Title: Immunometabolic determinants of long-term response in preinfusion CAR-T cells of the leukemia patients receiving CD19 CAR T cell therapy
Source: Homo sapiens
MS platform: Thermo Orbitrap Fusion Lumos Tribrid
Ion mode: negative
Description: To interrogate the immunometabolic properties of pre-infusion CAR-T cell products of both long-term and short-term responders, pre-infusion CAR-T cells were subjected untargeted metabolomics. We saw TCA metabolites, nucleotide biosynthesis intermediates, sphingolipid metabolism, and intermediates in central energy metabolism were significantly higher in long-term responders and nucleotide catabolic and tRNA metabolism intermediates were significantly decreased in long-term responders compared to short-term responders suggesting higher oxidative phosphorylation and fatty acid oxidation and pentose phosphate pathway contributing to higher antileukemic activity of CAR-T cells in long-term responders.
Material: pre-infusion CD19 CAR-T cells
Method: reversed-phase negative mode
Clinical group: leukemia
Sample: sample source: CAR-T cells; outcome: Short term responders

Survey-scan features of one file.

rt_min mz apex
8.65 565.0497 1.9e5
8.65 192.9297 1.8e5
8.65 611.0352 1.7e5
8.65 446.9898 1.7e5
8.65 187.9422 1.5e5
8.65 619.0213 1.5e5
8.65 595.0219 1.3e5
8.65 547.0405 1.2e5
8.65 583.0021 1.1e5
8.65 548.9994 1.1e5
8.65 609.0185 1.1e5
8.65 575.0346 1.1e5
8.65 591.0085 1.1e5
8.65 587.0354 9.7e4
8.65 625.0518 9.6e4
8.65 574.9957 9.2e4
8.65 366.9838 9.0e4
8.65 613.0524 7.9e4
8.65 481.0495 7.8e4
8.65 520.9861 7.7e4
8.65 553.0504 7.6e4
8.65 383.0321 7.5e4
8.65 440.9812 7.3e4
8.66 830.5937 2.5e5
8.66 555.0084 1.8e5
8.66 581.0249 1.7e5
8.66 563.0158 1.7e5
8.66 557.0055 1.6e5
8.66 526.9962 1.5e5
8.66 482.9900 1.5e5
8.66 643.0421 1.3e5
8.66 599.0358 1.3e5
8.66 603.0088 1.3e5
8.66 564.9921 1.0e5
8.66 122.0250 8.4e4
8.66 625.0307 8.2e4
8.66 333.0167 7.6e4
8.66 627.0481 7.3e4
8.67 623.0143 1.0e5
8.68 647.0160 1.0e5
8.68 617.0043 8.2e4
8.68 689.0280 7.0e4
8.68 497.0430 6.4e4
8.69 645.0378 1.0e5
8.69 508.9866 8.8e4
8.70 725.0453 9.2e4
8.70 356.9806 6.7e4
8.71 572.9987 8.5e4
8.71 409.0294 6.7e4
8.72 603.0288 1.2e5
8.72 596.9986 8.7e4
8.72 330.9829 6.6e4
8.72 581.0448 1.4e5
8.72 665.0445 1.2e5
8.72 675.0491 9.7e4
8.72 743.0366 8.0e4
8.72 192.9903 7.4e4
8.73 631.0207 9.6e4
8.73 428.9810 7.2e4
8.73 134.8949 7.1e4
8.75 693.0378 1.0e5
8.75 587.0351 7.8e4
8.75 625.0516 7.7e4
8.75 679.0594 7.5e4
8.76 584.9986 1.3e5
8.76 484.9863 9.8e4
8.76 802.5630 7.8e4
8.76 439.0386 5.7e4
8.77 129.9367 7.7e4
8.77 231.0058 6.4e4
8.78 627.0287 1.1e5
8.78 565.0309 1.1e5
8.78 637.0108 8.0e4
8.78 493.0501 7.8e4
8.78 542.9896 5.6e4
8.80 325.1848 1.2e5
8.80 663.0277 1.2e5
8.80 540.9927 1.2e5
8.80 589.0120 1.1e5
8.80 569.0051 1.0e5
8.80 461.0439 8.4e4
8.80 205.0091 6.6e4
8.80 305.0236 6.2e4
8.81 649.0334 7.4e4
8.82 127.0153 6.4e4
8.83 647.0530 1.3e5
8.83 711.0282 9.9e4
8.83 212.9978 8.8e4
8.83 609.0383 7.4e4
8.83 557.0443 6.3e4
8.83 375.0256 6.3e4
8.84 178.2905 1.4e5
8.84 178.9940 5.1e4
8.85 327.2547 2.3e5
8.85 613.0311 1.0e5
8.85 409.0297 6.9e4
8.86 651.0286 9.9e4
8.86 564.9919 9.0e4
8.86 429.0370 8.2e4
8.86 282.9819 7.8e4
